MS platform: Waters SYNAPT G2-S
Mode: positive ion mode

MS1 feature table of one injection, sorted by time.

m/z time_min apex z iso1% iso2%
303.156 0.75 2.1e3 - - -
151.060 0.75 2.0e3 - - -
329.141 0.75 1.7e3 - - -
226.070 0.75 1.6e3 - - -
353.085 0.75 1.6e3 - - -
144.114 0.75 1.5e3 - - -
369.059 0.75 1.4e3 - - -
319.162 0.75 1.3e3 - - -
404.998 0.75 1.0e3 - - -
170.987 0.75 7.2e2 - - -
181.108 0.75 5.6e2 - - -
359.193 0.75 5.1e2 - - -
122.060 0.76 6.7e3 - - -
367.076 0.76 6.2e3 - - -
383.049 0.76 4.4e3 - - -
208.064 0.76 3.2e3 - - -
134.061 0.76 3.2e3 - - -
162.059 0.76 2.7e3 - - -
377.030 0.76 2.5e3 - - -
124.076 0.76 2.5e3 - - -
246.109 0.76 2.4e3 - - -
102.055 0.76 2.4e3 - - -
110.061 0.76 2.4e3 - - -
202.053 0.76 1.9e3 - - -
179.118 0.76 1.7e3 - - -
188.092 0.76 1.6e3 - - -
198.982 0.76 1.3e3 - - -
226.119 0.76 1.3e3 - - -
288.203 0.76 1.2e3 - - -
400.068 0.76 1.2e3 - - -
146.082 0.76 1.1e3 - - -
148.076 0.76 8.9e2 - - -
173.003 0.76 8.9e2 - - -
241.129 0.78 7.2e3 - - -
196.080 0.78 5.2e3 - - -
110.035 0.78 4.8e3 - - -
533.220 0.78 2.4e3 - - -
242.065 0.78 1.6e3 - - -
148.061 0.78 1.6e3 - - -
269.025 0.78 1.4e3 - - -
203.013 0.78 1.4e3 - - -
388.047 0.78 1.3e3 - - -
175.019 0.78 1.3e3 - - -
214.030 0.78 1.2e3 - - -
244.130 0.78 1.1e3 - - -
162.076 0.78 7.1e2 - - -
274.129 0.78 6.4e2 - - -
327.012 0.80 5.7e3 - - -
210.113 0.80 5.5e3 - - -
312.112 0.80 4.2e3 - - -
224.092 0.80 3.4e3 - - -
316.103 0.80 3.1e3 - - -
240.096 0.80 3.1e3 - - -
233.113 0.80 2.9e3 - - -
295.064 0.80 2.3e3 - - -
220.130 0.80 2.2e3 - - -
135.006 0.80 2.1e3 - - -
423.191 0.80 2.1e3 - - -
186.022 0.80 1.7e3 - - -
246.042 0.80 1.4e3 - - -
313.014 0.80 1.1e3 - - -
292.139 0.80 1.0e3 - - -
211.019 0.80 9.8e2 - - -
308.081 0.80 8.1e2 - - -
154.992 0.80 8.1e2 - - -
298.053 0.80 7.9e2 - - -
231.160 0.80 7.5e2 - - -
329.014 0.80 6.8e2 - - -
126.055 0.81 6.8e3 - - -
159.077 0.81 5.8e3 - - -
158.129 0.81 5.5e3 - - -
443.117 0.81 3.9e3 - - -
135.031 0.81 3.2e3 - - -
459.089 0.81 3.1e3 - - -
347.057 0.81 3.1e3 - - -
517.096 0.81 3.0e3 - - -
501.121 0.81 3.0e3 - - -
274.103 0.81 2.9e3 - - -
168.087 0.81 2.9e3 - - -
113.071 0.81 2.7e3 - - -
115.087 0.81 2.0e3 - - -
199.021 0.81 1.5e3 - - -
182.047 0.81 1.4e3 - - -
226.977 0.81 1.4e3 - - -
177.055 0.81 1.1e3 - - -
216.087 0.81 8.4e2 - - -
223.070 0.81 8.2e2 - - -
206.049 0.81 5.6e2 - - -
163.041 0.81 4.6e2 - - -
261.095 0.84 7.3e3 1 19 -
213.124 0.84 6.8e3 1 14 -
230.114 0.84 6.3e3 1 9 -
304.151 0.84 5.9e3 - - -
373.000 0.84 5.6e3 - - -
430.198 0.84 4.4e3 - - -
227.103 0.84 4.0e3 - - -
295.129 0.84 4.0e3 - - -
199.108 0.84 3.1e3 - - -
112.087 0.84 2.9e3 - - -
162.056 0.84 2.5e3 - - -
166.050 0.84 2.5e3 - - -
171.113 0.84 2.3e3 - - -
319.098 0.84 2.2e3 - - -
370.074 0.84 2.1e3 - - -
170.093 0.84 1.9e3 - - -
327.032 0.84 1.8e3 - - -
140.034 0.84 1.8e3 - - -
241.082 0.84 1.3e3 - - -
227.091 0.84 1.3e3 - - -
181.097 0.84 1.2e3 - - -
275.125 0.84 7.6e2 - - -
387.199 0.84 5.5e2 - - -
256.082 0.86 6.2e3 - - -
170.045 0.86 5.4e3 - - -
210.038 0.86 5.0e3 - - -
124.040 0.86 4.9e3 - - -
217.118 0.86 3.6e3 - - -
184.060 0.86 3.5e3 - - -
420.198 0.86 3.3e3 - - -
208.062 0.86 3.0e3 - - -
245.123 0.86 2.5e3 - - -
275.008 0.86 2.3e3 - - -
313.140 0.86 2.1e3 - - -
275.161 0.86 1.8e3 - - -
221.035 0.86 1.8e3 - - -
306.155 0.86 1.8e3 - - -
210.076 0.86 1.7e3 - - -
326.092 0.86 1.6e3 - - -
253.118 0.86 1.5e3 - - -
288.119 0.86 1.4e3 - - -
145.009 0.86 1.3e3 - - -
356.056 0.86 1.3e3 - - -
204.087 0.86 1.2e3 - - -
314.041 0.86 1.2e3 - - -
192.066 0.86 1.2e3 - - -
212.092 0.86 1.1e3 - - -
157.018 0.86 7.4e2 - - -
198.124 0.86 6.5e2 - - -
326.124 0.88 5.7e3 - - -
220.083 0.88 5.6e3 - - -
383.095 0.88 4.3e3 - - -
399.070 0.88 3.9e3 - - -
167.071 0.88 3.9e3 - - -
264.054 0.88 3.6e3 - - -
164.057 0.88 3.5e3 - - -
191.038 0.88 2.4e3 - - -
200.038 0.88 1.9e3 - - -
119.017 0.88 1.7e3 - - -
223.109 0.88 1.5e3 - - -
617.243 0.88 1.5e3 - - -
198.088 0.88 1.3e3 - - -
202.072 0.88 1.1e3 - - -
149.061 0.88 9.4e2 - - -
374.145 0.88 6.5e2 - - -
289.140 0.89 7.3e3 - - -
215.104 0.89 5.7e3 - - -
156.066 0.89 4.6e3 - - -
225.085 0.89 3.4e3 - - -
284.025 0.89 2.4e3 - - -
100.076 0.89 2.2e3 - - -
354.080 0.89 1.7e3 - - -
197.092 0.89 1.7e3 - - -
143.082 0.89 1.5e3 - - -
366.140 0.89 1.1e3 - - -
204.064 0.89 5.7e2 - - -
262.038 0.91 6.8e3 - - -
216.033 0.91 5.4e3 - - -
122.025 0.91 4.4e3 - - -
180.102 0.91 4.2e3 - - -
143.034 0.91 3.3e3 - - -
305.045 0.91 2.8e3 - - -
343.162 0.91 2.3e3 - - -
201.124 0.91 1.7e3 - - -
209.093 0.91 1.6e3 - - -
226.108 0.91 1.5e3 - - -
205.029 0.91 1.4e3 - - -
112.040 0.91 1.4e3 - - -
347.157 0.91 1.3e3 - - -
359.156 0.91 8.5e2 - - -
157.008 0.91 8.3e2 - - -
177.103 0.93 5.8e3 - - -
315.166 0.93 5.4e3 - - -
379.046 0.93 4.8e3 - - -
261.019 0.93 4.3e3 - - -
313.032 0.93 4.0e3 - - -
338.088 0.93 2.8e3 - - -
329.146 0.93 2.1e3 - - -
124.076 0.93 2.0e3 - - -
227.139 0.93 2.0e3 - - -
223.021 0.93 2.0e3 - - -
145.050 0.93 1.6e3 - - -
161.002 0.93 1.3e3 - - -
174.035 0.93 9.9e2 - - -
488.177 0.93 8.7e2 - - -
358.116 0.93 5.9e2 - - -
269.111 0.95 5.1e3 - - -
229.118 0.95 4.5e3 - - -
636.086 0.95 4.3e3 - - -
348.071 0.95 3.6e3 - - -
187.108 0.95 3.3e3 - - -
